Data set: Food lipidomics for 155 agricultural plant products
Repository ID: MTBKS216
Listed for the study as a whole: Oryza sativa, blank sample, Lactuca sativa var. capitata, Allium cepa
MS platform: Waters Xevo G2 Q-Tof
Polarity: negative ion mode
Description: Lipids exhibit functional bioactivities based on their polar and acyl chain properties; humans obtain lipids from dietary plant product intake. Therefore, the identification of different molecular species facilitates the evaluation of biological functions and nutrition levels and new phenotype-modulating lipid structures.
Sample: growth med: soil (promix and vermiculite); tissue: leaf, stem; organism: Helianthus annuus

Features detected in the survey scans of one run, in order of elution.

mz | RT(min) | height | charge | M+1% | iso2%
199.8045 | 0.05 | 3.1e2 | - | - | -
162.8362 | 0.05 | 2.6e2 | - | - | -
255.8217 | 0.06 | 3.1e2 | - | - | -
160.8422 | 0.06 | 2.5e2 | - | - | -
100.9326 | 0.07 | 2.9e2 | - | - | -
137.0098 | 0.07 | 2.5e2 | - | - | -
148.0507 | 0.07 | 1.8e2 | - | - | -
141.8678 | 0.08 | 1.8e2 | - | - | -
178.9758 | 0.09 | 3.3e2 | - | - | -
295.0505 | 0.09 | 3.1e2 | - | - | -
162.8370 | 0.09 | 2.8e2 | - | - | -
261.8938 | 0.09 | 2.3e2 | - | - | -
144.8821 | 0.09 | 2.4e2 | - | - | -
123.0542 | 0.09 | 2.2e2 | - | - | -
257.8185 | 0.10 | 3.0e2 | - | - | -
303.9350 | 0.10 | 2.5e2 | - | - | -
252.9984 | 0.11 | 1.6e2 | - | - | -
320.7173 | 0.11 | 4.3e2 | - | - | -
174.9543 | 0.11 | 2.6e2 | - | - | -
199.8040 | 0.11 | 2.4e2 | - | - | -
160.8380 | 0.11 | 2.0e2 | - | - | -
187.8602 | 0.12 | 3.4e2 | - | - | -
255.8235 | 0.12 | 2.3e2 | - | - | -
182.8352 | 0.13 | 2.7e2 | - | - | -
136.8606 | 0.13 | 1.8e2 | - | - | -
252.9958 | 0.13 | 3.3e2 | - | - | -
255.8188 | 0.13 | 2.4e2 | - | - | -
180.8404 | 0.13 | 6.7e2 | - | - | -
197.8086 | 0.14 | 3.6e2 | - | - | -
100.9352 | 0.14 | 3.5e2 | - | - | -
180.9227 | 0.14 | 1.8e2 | - | - | -
219.8453 | 0.15 | 7.7e2 | - | - | -
303.9445 | 0.16 | 2.0e2 | - | - | -
137.0089 | 0.17 | 2.4e2 | - | - | -
210.9458 | 0.17 | 3.5e2 | - | - | -
195.8117 | 0.17 | 2.7e2 | - | - | -
197.8035 | 0.18 | 3.3e2 | - | - | -
132.8652 | 0.19 | 2.3e2 | - | - | -
206.9758 | 0.20 | 3.1e2 | - | - | -
162.8377 | 0.20 | 1.9e2 | - | - | -
134.8633 | 0.21 | 5.8e2 | - | - | -
144.8827 | 0.21 | 3.1e2 | - | - | -
123.0546 | 0.21 | 2.1e2 | - | - | -
320.7117 | 0.21 | 5.7e2 | - | - | -
112.9921 | 0.24 | 2.9e2 | - | - | -
567.2040 | 0.24 | 1.6e2 | - | - | -
429.2100 | 0.24 | 5.8e2 | - | - | -
177.0415 | 0.24 | 3.4e2 | - | - | -
519.1823 | 0.25 | 3.2e2 | - | - | -
129.0183 | 0.25 | 7.6e2 | - | - | -
521.2014 | 0.25 | 5.6e2 | - | - | -
114.9887 | 0.25 | 5.2e2 | - | - | -
373.1384 | 0.25 | 5.1e2 | - | - | -
177.0355 | 0.25 | 2.3e2 | - | - | -
148.0464 | 0.25 | 2.2e2 | - | - | -
145.9507 | 0.26 | 5.6e2 | - | - | -
593.1520 | 0.26 | 2.8e2 | 1 | 44 | -
191.0333 | 0.30 | 5.8e2 | - | - | -
233.0778 | 0.30 | 5.6e2 | - | - | -
347.1468 | 0.34 | 7.6e2 | - | - | -
137.0264 | 0.34 | 6.2e2 | - | - | -
100.0480 | 0.34 | 5.8e2 | - | - | -
167.0340 | 0.34 | 5.1e2 | - | - | -
159.0804 | 0.34 | 4.2e2 | - | - | -
189.0912 | 0.34 | 2.3e2 | - | - | -
296.1148 | 0.34 | 2.1e2 | - | - | -
361.1636 | 0.37 | 7.4e2 | - | - | -
463.1678 | 0.37 | 6.5e2 | - | - | -
449.1486 | 0.37 | 5.8e2 | - | - | -
315.0841 | 0.37 | 2.1e2 | - | - | -
314.0408 | 0.40 | 4.4e2 | - | - | -
799.3190 | 0.40 | 3.2e2 | - | - | -
206.9688 | 0.40 | 2.9e2 | - | - | -
144.8821 | 0.43 | 2.0e2 | - | - | -
109.0405 | 0.47 | 3.5e2 | - | - | -
206.9745 | 0.47 | 2.5e2 | - | - | -
211.1348 | 0.47 | 2.5e2 | - | - | -
506.0976 | 0.47 | 1.7e2 | - | - | -
415.2317 | 0.48 | 2.9e2 | - | - | -
505.9166 | 0.48 | 2.2e2 | - | - | -
449.2119 | 0.50 | 2.0e2 | - | - | -
361.1599 | 0.51 | 6.2e2 | - | - | -
178.9752 | 0.51 | 3.6e2 | - | - | -
405.9977 | 0.52 | 2.3e2 | - | - | -
158.9747 | 0.52 | 2.8e2 | - | - | -
817.3107 | 0.53 | 4.6e2 | - | - | -
345.0599 | 0.53 | 3.7e2 | - | - | -
933.1630 | 0.53 | 2.2e2 | - | - | -
144.8782 | 0.53 | 1.7e2 | - | - | -
257.8282 | 0.53 | 5.6e2 | - | - | -
281.1394 | 0.53 | 5.0e2 | - | - | -
791.2937 | 0.54 | 5.1e2 | - | - | -
132.8663 | 0.54 | 3.2e2 | - | - | -
913.2802 | 0.54 | 2.5e2 | - | - | -
818.3024 | 0.55 | 3.0e2 | - | - | -
100.9341 | 0.55 | 3.8e2 | - | - | -
162.8374 | 0.55 | 2.7e2 | - | - | -
142.8824 | 0.55 | 1.7e2 | - | - | -
790.2952 | 0.56 | 4.1e2 | - | - | -
127.0487 | 0.56 | 1.8e2 | - | - | -
783.3180 | 0.56 | 1.8e2 | - | - | -
219.8426 | 0.58 | 6.6e2 | - | - | -
791.2813 | 0.58 | 5.3e2 | - | - | -
257.8194 | 0.58 | 2.9e2 | - | - | -
322.7170 | 0.58 | 2.6e2 | - | - | -
298.9992 | 0.58 | 1.8e2 | - | - | -
320.7096 | 0.58 | 1.8e2 | - | - | -
134.8651 | 0.58 | 3.8e2 | - | - | -
132.8671 | 0.58 | 3.4e2 | - | - | -
195.8076 | 0.58 | 1.9e2 | - | - | -
343.0873 | 0.59 | 5.5e2 | - | - | -
160.8387 | 0.59 | 2.2e2 | - | - | -
669.4526 | 0.59 | 1.6e2 | - | - | -
210.9488 | 0.59 | 7.1e2 | - | - | -
206.9685 | 0.59 | 3.2e2 | - | - | -
255.8259 | 0.59 | 2.4e2 | - | - | -
754.3131 | 0.59 | 6.8e2 | - | - | -
174.9538 | 0.59 | 2.9e2 | - | - | -
144.8815 | 0.59 | 2.0e2 | - | - | -
818.3327 | 0.59 | 1.8e2 | - | - | -
221.8426 | 0.61 | 5.9e2 | - | - | -
359.0719 | 0.61 | 7.1e2 | - | - | -
341.0464 | 0.61 | 2.7e2 | - | - | -
333.2110 | 0.61 | 1.8e2 | - | - | -
257.8249 | 0.62 | 2.9e2 | - | - | -
178.9769 | 0.62 | 2.4e2 | - | - | -
195.8081 | 0.63 | 3.0e2 | - | - | -
755.3276 | 0.63 | 1.8e2 | - | - | -
789.2958 | 0.64 | 6.6e2 | - | - | -
158.9760 | 0.64 | 3.5e2 | - | - | -
818.3177 | 0.64 | 2.4e2 | - | - | -
335.2206 | 0.64 | 5.1e2 | - | - | -
341.0525 | 0.64 | 1.7e2 | - | - | -
184.9507 | 0.65 | 1.8e2 | - | - | -
100.9317 | 0.65 | 4.5e2 | - | - | -
162.8391 | 0.65 | 2.1e2 | - | - | -
109.0392 | 0.66 | 6.8e2 | - | - | -
100.9348 | 0.66 | 5.0e2 | - | - | -
343.0771 | 0.67 | 3.2e2 | - | - | -
800.3091 | 0.67 | 2.3e2 | - | - | -
336.2254 | 0.67 | 2.4e2 | - | - | -
345.0598 | 0.67 | 1.6e2 | - | - | -
257.8217 | 0.68 | 3.4e2 | - | - | -
158.9782 | 0.68 | 1.8e2 | - | - | -
187.8591 | 0.69 | 2.0e2 | - | - | -
801.3234 | 0.69 | 1.8e2 | - | - | -
293.1759 | 0.69 | 6.2e2 | - | - | -
210.9467 | 0.69 | 4.5e2 | - | - | -
168.9879 | 0.70 | 4.4e2 | - | - | -
299.8664 | 0.70 | 2.0e2 | - | - | -
256.9538 | 0.71 | 3.6e2 | - | - | -
335.2264 | 0.71 | 6.8e2 | - | - | -
359.0814 | 0.71 | 3.9e2 | - | - | -
195.8095 | 0.71 | 3.8e2 | - | - | -
444.0901 | 0.71 | 3.1e2 | - | - | -
160.8387 | 0.71 | 2.2e2 | - | - | -
320.7138 | 0.71 | 1.6e2 | - | - | -
134.8654 | 0.72 | 4.3e2 | - | - | -
695.4738 | 0.72 | 2.8e2 | - | - | -
341.0504 | 0.72 | 2.5e2 | - | - | -
255.8194 | 0.72 | 2.4e2 | - | - | -
359.0758 | 0.73 | 4.4e2 | - | - | -
100.9311 | 0.73 | 3.6e2 | - | - | -
132.8669 | 0.73 | 2.5e2 | - | - | -
324.7146 | 0.73 | 2.2e2 | - | - | -
144.8812 | 0.73 | 1.9e2 | - | - | -
100.9355 | 0.74 | 6.1e2 | - | - | -
293.1724 | 0.74 | 3.6e2 | - | - | -
221.8412 | 0.74 | 6.6e2 | - | - | -
137.0090 | 0.74 | 3.8e2 | - | - | -
255.8253 | 0.74 | 1.8e2 | - | - | -
137.0149 | 0.75 | 1.7e2 | - | - | -
187.8581 | 0.75 | 2.9e2 | - | - | -
263.8904 | 0.76 | 1.8e2 | - | - | -
293.1795 | 0.76 | 3.6e2 | - | - | -
257.8170 | 0.76 | 2.8e2 | - | - | -
162.8382 | 0.76 | 2.6e2 | - | - | -
252.9956 | 0.76 | 2.3e2 | - | - | -
197.8067 | 0.76 | 3.2e2 | - | - | -
345.0642 | 0.76 | 1.8e2 | - | - | -
695.4695 | 0.76 | 1.7e2 | - | - | -
100.9321 | 0.77 | 6.0e2 | - | - | -
189.8586 | 0.77 | 2.8e2 | - | - | -
295.0461 | 0.77 | 2.0e2 | - | - | -
221.8413 | 0.77 | 5.3e2 | - | - | -
206.9745 | 0.78 | 2.5e2 | - | - | -
756.3933 | 0.78 | 2.3e2 | - | - | -
252.9999 | 0.79 | 2.5e2 | - | - | -
195.8142 | 0.79 | 2.5e2 | - | - | -
142.8789 | 0.79 | 2.0e2 | - | - | -
197.8095 | 0.79 | 4.7e2 | - | - | -
162.8398 | 0.79 | 1.8e2 | - | - | -
695.4591 | 0.80 | 1.6e2 | - | - | -
158.9719 | 0.81 | 3.3e2 | - | - | -
125.8750 | 0.81 | 2.0e2 | - | - | -
134.8600 | 0.81 | 2.4e2 | - | - | -
210.9516 | 0.81 | 4.1e2 | - | - | -
256.9601 | 0.82 | 2.3e2 | - | - | -
199.8027 | 0.82 | 4.1e2 | - | - | -
345.0604 | 0.82 | 2.0e2 | - | - | -
206.9688 | 0.83 | 2.0e2 | - | - | -
221.8382 | 0.84 | 4.5e2 | - | - | -
132.8685 | 0.84 | 2.0e2 | - | - | -
144.8830 | 0.84 | 1.9e2 | - | - | -
195.8102 | 0.85 | 3.9e2 | - | - | -
178.9736 | 0.85 | 2.7e2 | - | - | -
160.8442 | 0.85 | 2.3e2 | - | - | -
695.4644 | 0.86 | 2.8e2 | - | - | -
164.8339 | 0.87 | 1.8e2 | - | - | -
187.8650 | 0.87 | 2.2e2 | - | - | -
180.8400 | 0.88 | 5.2e2 | - | - | -
123.0548 | 0.88 | 2.0e2 | - | - | -
210.9513 | 0.88 | 3.8e2 | - | - | -
162.8406 | 0.88 | 3.0e2 | - | - | -
818.3895 | 0.89 | 2.7e2 | - | - | -
195.8064 | 0.89 | 3.0e2 | - | - | -
320.7140 | 0.89 | 2.2e2 | - | - | -
359.0783 | 0.89 | 2.2e2 | - | - | -
252.9921 | 0.89 | 1.8e2 | - | - | -
206.9703 | 0.91 | 4.1e2 | - | - | -
695.4664 | 0.91 | 2.3e2 | - | - | -
162.8351 | 0.91 | 2.1e2 | - | - | -
157.0546 | 0.91 | 2.1e2 | - | - | -
134.8617 | 0.91 | 1.9e2 | - | - | -
109.0401 | 0.92 | 5.8e2 | - | - | -
199.8054 | 0.92 | 2.8e2 | - | - | -
265.1477 | 0.93 | 2.8e2 | - | - | -
195.8122 | 0.93 | 2.4e2 | - | - | -
257.8104 | 0.94 | 2.9e2 | - | - | -
210.9475 | 0.95 | 4.3e2 | - | - | -
255.8202 | 0.95 | 3.3e2 | - | - | -
144.8801 | 0.95 | 1.6e2 | - | - | -
180.8397 | 0.95 | 7.5e2 | - | - | -
187.8657 | 0.95 | 2.2e2 | - | - | -
199.8033 | 0.95 | 1.8e2 | - | - | -
221.8411 | 0.96 | 6.7e2 | - | - | -
134.8656 | 0.96 | 2.9e2 | - | - | -
261.8954 | 0.96 | 2.6e2 | - | - | -
137.0141 | 0.96 | 2.1e2 | - | - | -
210.9521 | 0.97 | 3.1e2 | - | - | -
265.1446 | 0.97 | 1.8e2 | - | - | -
194.0817 | 0.97 | 2.7e2 | - | - | -
221.8482 | 0.97 | 2.6e2 | - | - | -
130.0412 | 0.97 | 2.4e2 | - | - | -
324.7161 | 0.97 | 1.8e2 | - | - | -
263.8932 | 0.98 | 1.9e2 | - | - | -
137.0084 | 0.99 | 1.9e2 | - | - | -
377.2299 | 0.99 | 3.2e2 | - | - | -
197.8091 | 0.99 | 3.0e2 | - | - | -
252.9953 | 1.00 | 4.3e2 | - | - | -
178.9829 | 1.01 | 3.4e2 | - | - | -
195.8109 | 1.01 | 2.8e2 | - | - | -
141.8669 | 1.01 | 2.0e2 | - | - | -
206.9665 | 1.01 | 1.7e2 | - | - | -
256.9599 | 1.02 | 2.3e2 | - | - | -
671.4564 | 1.02 | 1.8e2 | - | - | -
106.0425 | 1.03 | 1.7e2 | - | - | -
195.8142 | 1.03 | 3.0e2 | - | - | -
319.2306 | 1.04 | 6.7e2 | - | - | -
132.8711 | 1.04 | 2.3e2 | - | - | -
162.8396 | 1.05 | 2.5e2 | - | - | -
221.8396 | 1.05 | 4.8e2 | - | - | -
144.8819 | 1.05 | 3.1e2 | - | - | -
256.9520 | 1.05 | 1.6e2 | - | - | -
210.9490 | 1.06 | 4.0e2 | - | - | -
180.8400 | 1.06 | 6.6e2 | - | - | -
158.9766 | 1.07 | 3.4e2 | - | - | -
195.8081 | 1.07 | 3.3e2 | - | - | -
197.8068 | 1.07 | 3.8e2 | - | - | -
319.2250 | 1.07 | 2.2e2 | - | - | -
261.8912 | 1.08 | 1.8e2 | - | - | -
669.4625 | 1.08 | 2.2e2 | - | - | -
324.7139 | 1.09 | 2.3e2 | - | - | -
160.8425 | 1.09 | 3.8e2 | - | - | -
693.4503 | 1.10 | 1.8e2 | - | - | -
100.9338 | 1.11 | 5.0e2 | - | - | -
162.8411 | 1.12 | 2.1e2 | - | - | -
132.8649 | 1.12 | 2.2e2 | - | - | -
195.8117 | 1.13 | 4.2e2 | - | - | -
263.8925 | 1.13 | 1.9e2 | - | - | -
671.4775 | 1.13 | 1.8e2 | - | - | -
206.9686 | 1.13 | 2.6e2 | - | - | -
134.8675 | 1.13 | 2.5e2 | - | - | -
167.8372 | 1.13 | 1.7e2 | - | - | -
341.0485 | 1.14 | 2.8e2 | - | - | -
320.7130 | 1.14 | 4.2e2 | - | - | -
324.7077 | 1.14 | 1.9e2 | - | - | -
197.8123 | 1.15 | 3.1e2 | - | - | -
309.1710 | 1.15 | 2.8e2 | - | - | -
671.4676 | 1.15 | 1.7e2 | - | - | -
160.8437 | 1.16 | 2.0e2 | - | - | -
136.0512 | 1.17 | 2.2e2 | - | - | -
137.0286 | 1.17 | 2.0e2 | - | - | -
136.8619 | 1.17 | 1.7e2 | - | - | -
293.2078 | 1.17 | 3.8e2 | - | - | -
324.7134 | 1.17 | 2.0e2 | - | - | -
132.8659 | 1.18 | 2.0e2 | - | - | -
322.7174 | 1.18 | 2.0e2 | - | - | -
197.8074 | 1.18 | 4.0e2 | - | - | -
137.0084 | 1.19 | 4.1e2 | - | - | -
255.8211 | 1.19 | 3.7e2 | - | - | -
305.9364 | 1.19 | 2.4e2 | - | - | -
142.8791 | 1.19 | 1.6e2 | - | - | -
144.8825 | 1.20 | 2.4e2 | - | - | -
106.0423 | 1.20 | 1.7e2 | - | - | -
199.8034 | 1.21 | 2.1e2 | - | - | -
178.9775 | 1.21 | 1.7e2 | - | - | -
738.3687 | 1.21 | 2.4e2 | - | - | -
293.2142 | 1.22 | 5.4e2 | - | - | -
256.9545 | 1.22 | 2.6e2 | - | - | -
132.8702 | 1.22 | 1.6e2 | - | - | -
221.8388 | 1.22 | 5.2e2 | - | - | -
261.8917 | 1.23 | 1.8e2 | - | - | -
671.4649 | 1.23 | 2.5e2 | - | - | -
676.3659 | 1.24 | 3.5e2 | - | - | -
221.8429 | 1.25 | 5.5e2 | - | - | -
773.3306 | 1.25 | 2.5e2 | 1 | 40 | -
206.9764 | 1.25 | 3.1e2 | - | - | -
712.3482 | 1.25 | 2.6e2 | - | - | -
162.8373 | 1.25 | 2.2e2 | - | - | -
199.8023 | 1.25 | 3.4e2 | - | - | -
738.3569 | 1.25 | 2.6e2 | - | - | -
723.3708 | 1.25 | 2.6e2 | - | - | -
693.4330 | 1.26 | 2.8e2 | - | - | -
676.3558 | 1.27 | 3.9e2 | - | - | -
711.3361 | 1.28 | 6.0e2 | - | - | -
197.8093 | 1.28 | 4.4e2 | - | - | -
311.1669 | 1.28 | 2.2e2 | - | - | -
263.8941 | 1.29 | 2.8e2 | - | - | -
261.8892 | 1.29 | 2.1e2 | - | - | -
563.3238 | 1.29 | 1.9e2 | - | - | -
109.0394 | 1.29 | 5.6e2 | - | - | -
773.3236 | 1.29 | 3.1e2 | - | - | -
158.9794 | 1.30 | 4.9e2 | - | - | -
160.8423 | 1.30 | 2.2e2 | - | - | -
696.4688 | 1.30 | 1.7e2 | - | - | -
210.9495 | 1.30 | 5.0e2 | - | - | -
144.8822 | 1.30 | 3.3e2 | - | - | -
255.8204 | 1.31 | 2.4e2 | - | - | -
595.2916 | 1.31 | 3.7e2 | - | - | -
206.9746 | 1.31 | 1.6e2 | - | - | -
562.3232 | 1.31 | 6.3e2 | - | - | -
100.9380 | 1.31 | 2.2e2 | - | - | -
257.8203 | 1.32 | 3.2e2 | - | - | -
299.8659 | 1.32 | 2.3e2 | - | - | -
474.2565 | 1.32 | 4.6e2 | - | - | -
195.8107 | 1.32 | 2.9e2 | - | - | -
261.8946 | 1.33 | 2.6e2 | - | - | -
322.7133 | 1.34 | 4.4e2 | - | - | -
773.3301 | 1.34 | 2.1e2 | - | - | -
562.3139 | 1.34 | 6.4e2 | - | - | -
134.8642 | 1.35 | 2.0e2 | - | - | -
121.0396 | 1.35 | 1.6e2 | - | - | -
180.8400 | 1.36 | 5.7e2 | - | - | -
711.3362 | 1.36 | 3.0e2 | - | - | -
696.4738 | 1.36 | 1.9e2 | - | - | -
417.2612 | 1.37 | 3.2e2 | - | - | -
195.8085 | 1.37 | 2.2e2 | - | - | -
162.8368 | 1.38 | 3.2e2 | - | - | -
760.3896 | 1.38 | 2.0e2 | - | - | -
675.3483 | 1.38 | 5.2e2 | - | - | -
158.9749 | 1.38 | 3.6e2 | - | - | -
109.0390 | 1.39 | 6.4e2 | - | - | -
210.9520 | 1.39 | 2.9e2 | - | - | -
255.8252 | 1.39 | 4.1e2 | - | - | -
178.9759 | 1.39 | 1.8e2 | - | - | -
341.0452 | 1.40 | 2.0e2 | - | - | -
195.8110 | 1.40 | 4.3e2 | - | - | -
197.8017 | 1.41 | 3.2e2 | - | - | -
206.9720 | 1.41 | 3.2e2 | - | - | -
146.9643 | 1.41 | 2.3e2 | - | - | -
233.1475 | 1.41 | 2.3e2 | - | - | -
695.4605 | 1.41 | 2.9e2 | - | - | -
475.2632 | 1.41 | 3.5e2 | - | - | -
134.0366 | 1.41 | 1.7e2 | - | - | -
180.8393 | 1.42 | 6.6e2 | - | - | -
123.0554 | 1.43 | 2.5e2 | - | - | -
538.0656 | 1.43 | 1.8e2 | - | - | -
318.2171 | 1.43 | 4.7e2 | - | - | -
671.4638 | 1.43 | 3.2e2 | 1 | 65 | -
263.8859 | 1.44 | 1.8e2 | - | - | -
693.4571 | 1.45 | 2.4e2 | - | - | -
474.2595 | 1.45 | 5.3e2 | - | - | -
322.7116 | 1.45 | 2.7e2 | - | - | -
197.8067 | 1.46 | 3.4e2 | - | - | -
137.0133 | 1.46 | 1.8e2 | - | - | -
206.9728 | 1.47 | 4.4e2 | - | - | -
160.8396 | 1.47 | 2.4e2 | - | - | -
453.3275 | 1.48 | 6.2e2 | - | - | -
261.8942 | 1.48 | 1.7e2 | - | - | -
671.4555 | 1.49 | 2.1e2 | - | - | -
665.1859 | 1.49 | 1.6e2 | - | - | -
482.2564 | 1.50 | 4.5e2 | - | - | -
839.4870 | 1.50 | 2.0e2 | - | - | -
180.8412 | 1.50 | 6.6e2 | - | - | -
144.8788 | 1.50 | 2.7e2 | - | - | -
673.2864 | 1.50 | 2.4e2 | - | - | -
278.2265 | 1.50 | 2.0e2 | - | - | -
603.3373 | 1.51 | 3.3e2 | - | - | -
611.2605 | 1.51 | 3.0e2 | - | - | -
